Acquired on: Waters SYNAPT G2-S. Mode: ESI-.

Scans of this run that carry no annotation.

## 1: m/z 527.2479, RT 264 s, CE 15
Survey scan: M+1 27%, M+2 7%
321.199 , 5 | 320.194 , 25 | 319.191 , 100

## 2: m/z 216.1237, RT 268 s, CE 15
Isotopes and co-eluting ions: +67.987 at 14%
187.076 , 29 | 175.040 , 32 | 137.063 , 100

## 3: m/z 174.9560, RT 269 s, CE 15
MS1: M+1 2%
172.769 , 70 | 148.041 , 58 | 130.967 , 63 | 62.645 , 39 | 51.530 , 100

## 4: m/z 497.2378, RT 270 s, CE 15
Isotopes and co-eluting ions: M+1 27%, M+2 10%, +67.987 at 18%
497.241 , 14 | 322.211 , 18 | 321.206 , 100 | 193.034 , 4 | 113.023 , 8

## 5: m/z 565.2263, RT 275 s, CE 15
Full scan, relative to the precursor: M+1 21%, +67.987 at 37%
539.401 , 51 | 530.680 , 15 | 498.746 , 28 | 496.218 , 15 | 490.227 , 21 | 429.215 , 24 | 417.237 , 14 | 417.208 , 29 | 393.056 , 16 | 388.178 , 16 | 385.994 , 15 | 322.209 , 22 | 321.197 , 37 | 320.199 , 100 | 320.192 , 61 | 319.200 , 15 | 319.190 , 46 | 319.183 , 26 | 269.155 , 49 | 251.873 , 17 | 210.027 , 18 | 201.015 , 23 | 195.047 , 18 | 140.035 , 35 | 123.084 , 47 | 116.985 , 21 | 113.022 , 17 | 84.022 , 15

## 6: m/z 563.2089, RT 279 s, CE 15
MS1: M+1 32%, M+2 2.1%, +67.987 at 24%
563.204 , 11 | 496.228 , 5 | 495.224 , 17 | 387.182 , 4 | 320.193 , 27 | 319.191 , 100 | 273.043 , 7 | 270.154 , 16 | 269.151 , 20 | 127.051 , 5 | 103.004 , 6

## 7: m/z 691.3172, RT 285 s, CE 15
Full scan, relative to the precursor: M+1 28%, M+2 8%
346.159 , 16 | 345.155 , 100

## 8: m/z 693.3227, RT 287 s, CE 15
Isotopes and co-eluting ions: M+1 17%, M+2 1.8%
647.000 , 40 | 609.111 , 29 | 561.981 , 33 | 544.174 , 33 | 525.159 , 75 | 497.090 , 37 | 465.073 , 50 | 445.842 , 54 | 444.124 , 29 | 431.476 , 29 | 429.200 , 58 | 427.090 , 52 | 399.186 , 63 | 384.938 , 40 | 370.808 , 77 | 351.983 , 27 | 347.176 , 29 | 347.167 , 29 | 346.160 , 60 | 345.151 , 100 | 325.073 , 35 | 325.034 , 73 | 322.909 , 38 | 270.983 , 40 | 268.877 , 38 | 247.135 , 40 | 138.910 , 54 | 131.035 , 46

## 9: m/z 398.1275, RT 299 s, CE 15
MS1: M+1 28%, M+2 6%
398.127 , 66 | 384.198 , 4 | 363.396 , 6 | 352.217 , 5 | 319.172 , 19 | 318.170 , 100 | 217.086 , 22 | 182.910 , 4 | 161.061 , 12 | 148.049 , 7

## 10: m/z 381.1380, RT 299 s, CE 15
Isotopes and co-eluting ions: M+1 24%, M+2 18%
381.137 , 100 | 303.124 , 6 | 272.175 , 9 | 271.170 , 5 | 266.046 , 6 | 207.100 , 5 | 206.087 , 6 | 195.048 , 6 | 193.035 , 7 | 191.144 , 4 | 158.059 , 5 | 135.894 , 5 | 135.080 , 7 | 134.037 , 18 | 113.028 , 7 | 110.131 , 6 | 96.961 , 8 | 96.957 , 4 | 87.011 , 11 | 85.029 , 9

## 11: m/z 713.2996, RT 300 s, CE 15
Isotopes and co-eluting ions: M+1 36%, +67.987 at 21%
713.298 , 73 | 346.160 , 19 | 345.156 , 100

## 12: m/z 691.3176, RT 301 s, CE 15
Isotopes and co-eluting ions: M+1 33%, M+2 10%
346.159 , 19 | 345.156 , 100

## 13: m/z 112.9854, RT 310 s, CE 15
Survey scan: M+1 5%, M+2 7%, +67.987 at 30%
56.649 , 100

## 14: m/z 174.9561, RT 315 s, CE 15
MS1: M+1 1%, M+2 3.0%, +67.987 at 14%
59.612 , 100

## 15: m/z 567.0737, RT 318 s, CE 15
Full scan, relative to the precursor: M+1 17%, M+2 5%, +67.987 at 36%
501.107 , 6 | 501.091 , 10 | 500.091 , 23 | 500.083 , 18 | 499.082 , 100 | 432.230 , 7 | 409.182 , 6 | 405.057 , 15 | 398.915 , 10 | 375.053 , 8 | 354.986 , 12 | 345.167 , 7 | 323.055 , 45 | 310.106 , 6 | 309.120 , 6 | 308.271 , 9 | 308.032 , 6 | 301.074 , 24 | 276.269 , 6 | 275.957 , 7 | 241.073 , 6 | 197.010 , 12 | 164.014 , 11 | 151.004 , 15 | 146.960 , 6 | 135.006 , 8 | 107.015 , 7 | 86.887 , 8

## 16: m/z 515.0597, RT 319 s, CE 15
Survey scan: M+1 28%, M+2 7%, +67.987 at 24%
515.054 , 33 | 512.316 , 12 | 473.161 , 15 | 472.159 , 100 | 470.066 , 11 | 448.991 , 9 | 345.152 , 13 | 342.137 , 15 | 339.083 , 11 | 339.031 , 13 | 325.012 , 10 | 324.005 , 13 | 301.076 , 13 | 289.948 , 15 | 280.983 , 11 | 262.949 , 27 | 258.052 , 16 | 257.047 , 13 | 253.042 , 8 | 252.918 , 11 | 242.057 , 13 | 221.970 , 18 | 212.052 , 13 | 195.080 , 9 | 187.008 , 11 | 174.960 , 12 | 152.106 , 25 | 102.958 , 9

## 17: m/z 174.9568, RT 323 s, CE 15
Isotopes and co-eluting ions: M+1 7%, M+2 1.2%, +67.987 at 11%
86.978 , 100

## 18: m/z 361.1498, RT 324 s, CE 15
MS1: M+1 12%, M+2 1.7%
317.155 , 65 | 298.051 , 35 | 285.075 , 100 | 281.830 , 39 | 254.084 , 53 | 248.906 , 65 | 197.120 , 59 | 171.859 , 63 | 165.055 , 43 | 151.023 , 51 | 137.899 , 51 | 124.007 , 61 | 113.024 , 29 | 99.007 , 31

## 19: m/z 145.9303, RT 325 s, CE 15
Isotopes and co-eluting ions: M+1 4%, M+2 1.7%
143.005 , 43 | 135.308 , 89 | 118.690 , 32 | 112.739 , 100 | 91.738 , 25 | 80.612 , 31 | 76.163 , 38 | 55.268 , 25

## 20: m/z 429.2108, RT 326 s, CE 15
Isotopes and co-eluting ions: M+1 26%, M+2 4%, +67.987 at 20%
429.211 , 100 | 412.208 , 12 | 366.356 , 13 | 360.722 , 8 | 326.764 , 20 | 311.145 , 7 | 257.175 , 24 | 253.182 , 12 | 251.166 , 9 | 246.856 , 9 | 243.987 , 10 | 207.101 , 7 | 207.062 , 7 | 191.143 , 12 | 187.881 , 9 | 178.027 , 8 | 158.982 , 27 | 151.136 , 7 | 107.047 , 15 | 73.032 , 7 | 71.014 , 17

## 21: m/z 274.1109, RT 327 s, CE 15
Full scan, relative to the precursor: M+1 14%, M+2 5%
231.041 , 84 | 230.006 , 38 | 209.136 , 40 | 198.062 , 21 | 198.055 , 99 | 189.977 , 62 | 166.866 , 30 | 144.053 , 32 | 124.008 , 82 | 104.910 , 56 | 76.914 , 100

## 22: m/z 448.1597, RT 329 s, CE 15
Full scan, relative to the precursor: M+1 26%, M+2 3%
273.132 , 25 | 272.129 , 100 | 187.061 , 5 | 187.040 , 4 | 159.045 , 15 | 146.036 , 6

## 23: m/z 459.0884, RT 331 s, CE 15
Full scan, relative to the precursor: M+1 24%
423.334 , 43 | 415.228 , 43 | 392.213 , 24 | 364.923 , 54 | 349.308 , 25 | 309.173 , 35 | 308.091 , 29 | 304.938 , 67 | 285.111 , 52 | 284.096 , 24 | 283.050 , 30 | 267.104 , 100 | 266.066 , 43 | 264.867 , 33 | 263.090 , 30 | 262.122 , 32 | 239.028 , 24 | 195.040 , 32 | 181.034 , 60 | 174.908 , 73 | 150.065 , 29 | 149.063 , 65 | 128.055 , 59 | 97.027 , 30

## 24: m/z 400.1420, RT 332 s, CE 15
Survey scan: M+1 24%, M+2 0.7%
372.873 , 53 | 357.094 , 33 | 311.797 , 40 | 281.140 , 33 | 278.078 , 33 | 277.158 , 73 | 263.094 , 78 | 243.882 , 51 | 241.074 , 40 | 225.099 , 100 | 223.083 , 31 | 221.082 , 100 | 217.838 , 31 | 182.126 , 38 | 176.043 , 33 | 159.029 , 38 | 124.010 , 36 | 85.030 , 42

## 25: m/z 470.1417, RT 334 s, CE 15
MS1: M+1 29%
470.146 , 100 | 425.216 , 20 | 425.168 , 17 | 424.995 , 14 | 409.164 , 23 | 405.207 , 20 | 405.116 , 12 | 403.198 , 17 | 391.121 , 11 | 365.194 , 31 | 336.033 , 20 | 301.082 , 24 | 279.117 , 14 | 273.133 , 49 | 272.127 , 82 | 271.126 , 16 | 257.043 , 26 | 253.141 , 17 | 244.135 , 21 | 243.878 , 21 | 225.870 , 15 | 219.102 , 26 | 205.118 , 36 | 201.024 , 23 | 193.086 , 27 | 187.007 , 16 | 167.041 , 18 | 167.032 , 14

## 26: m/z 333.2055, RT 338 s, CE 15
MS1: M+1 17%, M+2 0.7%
317.143 , 34 | 273.124 , 42 | 253.074 , 27 | 244.888 , 38 | 244.882 , 24 | 243.884 , 43 | 243.878 , 33 | 226.879 , 18 | 225.869 , 100 | 210.057 , 16 | 207.854 , 17 | 195.064 , 18 | 190.890 , 19 | 131.897 , 20 | 123.045 , 18

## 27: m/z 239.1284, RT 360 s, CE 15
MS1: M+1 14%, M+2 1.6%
239.125 , 100 | 237.280 , 16 | 186.961 , 20 | 161.062 , 20 | 150.916 , 43 | 148.902 , 22 | 136.052 , 19

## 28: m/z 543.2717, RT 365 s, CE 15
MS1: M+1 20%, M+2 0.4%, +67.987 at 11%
543.271 , 100 | 541.264 , 2 | 525.256 , 3 | 524.264 , 5 | 524.252 , 2 | 512.259 , 5 | 511.253 , 2 | 318.214 , 2 | 295.820 , 2 | 166.076 , 2 | 117.073 , 4 | 113.024 , 4

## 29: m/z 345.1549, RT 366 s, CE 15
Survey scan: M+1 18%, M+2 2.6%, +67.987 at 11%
302.147 , 34 | 301.144 , 53 | 288.142 , 43 | 270.169 , 49 | 269.083 , 28 | 259.960 , 38 | 253.144 , 42 | 253.120 , 47 | 227.104 , 92 | 219.139 , 51 | 209.117 , 60 | 204.116 , 49 | 189.088 , 40 | 178.018 , 100 | 173.021 , 40 | 171.053 , 30 | 153.092 , 49 | 124.009 , 91 | 98.970 , 53 | 85.030 , 32 | 79.957 , 70 | 71.012 , 45

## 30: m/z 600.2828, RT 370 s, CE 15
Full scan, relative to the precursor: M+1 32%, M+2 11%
600.283 , 100 | 96.960 , 6

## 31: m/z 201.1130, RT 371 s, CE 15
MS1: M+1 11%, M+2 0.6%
139.113 , 81 | 93.037 , 100

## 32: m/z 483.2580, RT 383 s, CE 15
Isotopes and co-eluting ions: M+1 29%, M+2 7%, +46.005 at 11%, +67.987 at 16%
483.258 , 100 | 443.127 , 9 | 439.273 , 9 | 438.047 , 10 | 437.184 , 10 | 425.095 , 10 | 423.874 , 10 | 398.900 , 10 | 350.113 , 12 | 309.173 , 12 | 283.192 , 13 | 256.974 , 10 | 248.140 , 10 | 247.799 , 13 | 245.015 , 10 | 210.111 , 10 | 210.003 , 10 | 199.113 , 17 | 183.056 , 10 | 172.979 , 12 | 165.089 , 19 | 160.106 , 13 | 159.102 , 10 | 122.923 , 9 | 113.098 , 17 | 113.027 , 8 | 75.011 , 9 | 72.995 , 12

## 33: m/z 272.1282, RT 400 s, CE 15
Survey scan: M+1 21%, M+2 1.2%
272.126 , 100 | 231.100 , 30 | 211.131 , 23 | 207.104 , 37 | 203.067 , 45 | 198.066 , 41 | 189.051 , 25 | 183.025 , 44 | 180.983 , 15 | 179.046 , 20 | 171.138 , 43 | 163.111 , 17 | 160.040 , 15 | 159.052 , 20 | 159.043 , 92 | 156.080 , 18 | 148.040 , 41 | 145.026 , 19 | 144.054 , 38 | 143.107 , 20 | 142.121 , 58 | 135.044 , 46 | 121.029 , 20 | 115.054 , 14

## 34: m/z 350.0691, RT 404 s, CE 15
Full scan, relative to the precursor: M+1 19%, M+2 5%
305.161 , 32 | 293.138 , 12 | 291.196 , 21 | 278.044 , 18 | 274.147 , 18 | 272.124 , 29 | 271.111 , 22 | 270.114 , 99 | 270.108 , 75 | 255.001 , 15 | 251.072 , 13 | 251.023 , 14 | 244.157 , 28 | 223.091 , 14 | 221.114 , 16 | 190.124 , 17 | 188.049 , 12 | 185.057 , 12 | 179.107 , 11 | 178.066 , 11 | 171.140 , 11 | 170.940 , 13 | 170.061 , 20 | 160.052 , 15 | 159.047 , 100 | 135.046 , 11 | 130.040 , 13 | 124.006 , 17

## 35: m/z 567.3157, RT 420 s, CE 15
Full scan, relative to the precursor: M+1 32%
567.318 , 60 | 567.309 , 37 | 550.306 , 8 | 534.277 , 10 | 533.280 , 8 | 533.263 , 7 | 523.370 , 7 | 512.296 , 11 | 511.292 , 100 | 505.318 , 7 | 500.202 , 18 | 485.333 , 7 | 484.217 , 6 | 483.222 , 8 | 450.286 , 8 | 434.298 , 8 | 430.299 , 6 | 413.285 , 10 | 393.097 , 15 | 391.284 , 17 | 355.269 , 14 | 323.144 , 8 | 305.927 , 7 | 275.024 , 20 | 242.749 , 7 | 189.973 , 22 | 186.933 , 12 | 54.912 , 10

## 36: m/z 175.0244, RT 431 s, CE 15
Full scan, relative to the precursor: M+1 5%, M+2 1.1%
143.885 , 40 | 90.997 , 100 | 86.976 , 48 | 79.747 , 36

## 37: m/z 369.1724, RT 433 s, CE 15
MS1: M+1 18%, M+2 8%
369.172 , 100 | 96.960 , 13

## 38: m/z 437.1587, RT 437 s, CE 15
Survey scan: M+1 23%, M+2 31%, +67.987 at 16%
434.436 , 29 | 418.505 , 68 | 407.247 , 36 | 393.191 , 47 | 391.276 , 54 | 369.194 , 31 | 369.171 , 36 | 365.117 , 36 | 357.194 , 100 | 333.206 , 31 | 333.173 , 42 | 307.190 , 31 | 306.121 , 34 | 290.139 , 59 | 278.862 , 44 | 263.198 , 56 | 243.196 , 86 | 243.137 , 56 | 241.064 , 27 | 236.090 , 93 | 214.913 , 47 | 195.909 , 31 | 195.143 , 31 | 175.026 , 58 | 166.925 , 32 | 145.930 , 41 | 121.105 , 42 | 89.027 , 47

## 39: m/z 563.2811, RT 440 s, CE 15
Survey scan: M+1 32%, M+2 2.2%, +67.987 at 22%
563.283 , 40 | 521.311 , 13 | 520.208 , 6 | 516.264 , 6 | 502.347 , 8 | 497.297 , 10 | 497.149 , 6 | 496.316 , 11 | 496.296 , 43 | 496.207 , 7 | 495.296 , 100 | 459.097 , 11 | 449.811 , 7 | 447.296 , 7 | 441.456 , 7 | 413.218 , 6 | 389.270 , 32 | 346.240 , 9 | 335.156 , 5 | 330.715 , 5 | 321.110 , 9 | 319.255 , 5 | 307.672 , 7 | 275.124 , 11 | 161.924 , 23 | 141.844 , 10 | 101.026 , 19 | 72.993 , 12

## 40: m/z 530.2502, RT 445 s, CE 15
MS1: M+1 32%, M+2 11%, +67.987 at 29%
516.348 , 19 | 480.315 , 19 | 465.245 , 100 | 464.855 , 31 | 463.234 , 34 | 461.872 , 23 | 461.288 , 32 | 446.283 , 24 | 395.210 , 31 | 384.115 , 46 | 357.198 , 15 | 351.790 , 16 | 299.089 , 22 | 244.168 , 29 | 242.941 , 26 | 203.935 , 24 | 174.957 , 57 | 157.013 , 23 | 130.964 , 45 | 103.126 , 27 | 96.959 , 37 | 57.034 , 17

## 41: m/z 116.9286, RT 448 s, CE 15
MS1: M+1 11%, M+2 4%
116.929 , 100 | 99.927 , 63 | 50.912 , 51

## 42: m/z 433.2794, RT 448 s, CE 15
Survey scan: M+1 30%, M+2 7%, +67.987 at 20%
433.274 , 100 | 391.211 , 13 | 389.195 , 29 | 385.389 , 19 | 369.178 , 13 | 366.087 , 13 | 331.177 , 15 | 307.178 , 24 | 303.846 , 21 | 257.216 , 12 | 257.210 , 33 | 236.825 , 17 | 230.154 , 26 | 229.173 , 25 | 224.062 , 41 | 218.126 , 21 | 217.093 , 13 | 207.066 , 15 | 164.947 , 20 | 164.926 , 22 | 147.889 , 13 | 143.944 , 13

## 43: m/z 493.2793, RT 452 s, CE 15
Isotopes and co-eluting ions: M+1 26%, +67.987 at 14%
493.274 , 64 | 458.206 , 34 | 449.255 , 100 | 431.244 , 42 | 427.221 , 32 | 416.251 , 32 | 413.216 , 47 | 397.055 , 38 | 360.214 , 43 | 359.207 , 28 | 319.220 , 26 | 318.250 , 51 | 317.214 , 36 | 300.978 , 28 | 291.871 , 55 | 274.844 , 34 | 273.093 , 36 | 251.079 , 30 | 249.108 , 28 | 243.876 , 26 | 152.986 , 36 | 126.948 , 77 | 114.946 , 36 | 74.027 , 42

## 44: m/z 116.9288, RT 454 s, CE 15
116.929 , 40 | 103.118 , 38 | 99.927 , 100 | 93.960 , 37 | 88.040 , 47 | 66.941 , 20

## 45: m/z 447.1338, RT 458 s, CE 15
447.133 , 100 | 431.102 , 15 | 418.659 , 3 | 417.123 , 5 | 402.304 , 3 | 385.295 , 4 | 380.258 , 5 | 362.034 , 3 | 358.021 , 4 | 347.080 , 3 | 321.070 , 3 | 318.253 , 4 | 299.687 , 3 | 279.160 , 4 | 276.745 , 3 | 251.145 , 3 | 245.883 , 3 | 236.176 , 3 | 235.174 , 6 | 212.969 , 3 | 206.905 , 3 | 200.883 , 3 | 179.012 , 4 | 153.052 , 3 | 149.001 , 12 | 123.024 , 4 | 95.016 , 2 | 89.003 , 3

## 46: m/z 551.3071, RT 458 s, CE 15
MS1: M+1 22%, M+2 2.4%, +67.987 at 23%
551.308 , 100 | 505.230 , 24 | 493.231 , 23 | 483.301 , 23 | 425.816 , 14 | 351.252 , 24 | 350.952 , 18 | 347.055 , 20 | 309.148 , 29 | 307.225 , 13 | 307.105 , 20 | 307.093 , 15 | 292.133 , 19 | 291.159 , 15 | 279.756 , 16 | 268.868 , 12 | 244.828 , 35 | 225.189 , 30 | 221.065 , 25 | 194.926 , 44 | 179.052 , 17 | 168.960 , 25 | 161.045 , 61 | 150.934 , 14 | 112.986 , 18 | 89.026 , 13 | 86.003 , 16 | 85.029 , 25

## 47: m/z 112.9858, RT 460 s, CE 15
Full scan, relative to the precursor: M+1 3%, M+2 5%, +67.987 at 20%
99.926 , 100 | 72.900 , 31

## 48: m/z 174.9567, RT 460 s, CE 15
158.867 , 53 | 100.299 , 68 | 77.629 , 61 | 73.791 , 100

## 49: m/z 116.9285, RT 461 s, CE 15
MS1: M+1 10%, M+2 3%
111.244 , 68 | 104.722 , 32 | 103.198 , 58 | 102.861 , 27 | 93.425 , 33 | 75.624 , 100 | 64.180 , 25 | 62.929 , 38 | 58.132 , 85 | 51.303 , 38

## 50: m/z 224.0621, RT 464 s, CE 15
179.143 , 88 | 163.112 , 100 | 98.957 , 40 | 86.142 , 26

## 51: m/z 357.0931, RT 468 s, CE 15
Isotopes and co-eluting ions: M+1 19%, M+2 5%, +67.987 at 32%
355.098 , 39 | 329.234 , 47 | 295.247 , 67 | 293.181 , 63 | 265.125 , 37 | 256.061 , 43 | 247.170 , 100 | 245.113 , 45 | 244.201 , 33 | 228.042 , 43 | 223.923 , 57 | 223.082 , 31 | 221.117 , 49 | 220.868 , 31 | 208.958 , 41 | 208.827 , 33 | 206.897 , 63 | 195.138 , 39 | 194.890 , 51 | 186.862 , 35 | 186.237 , 41 | 173.100 , 59 | 113.024 , 39
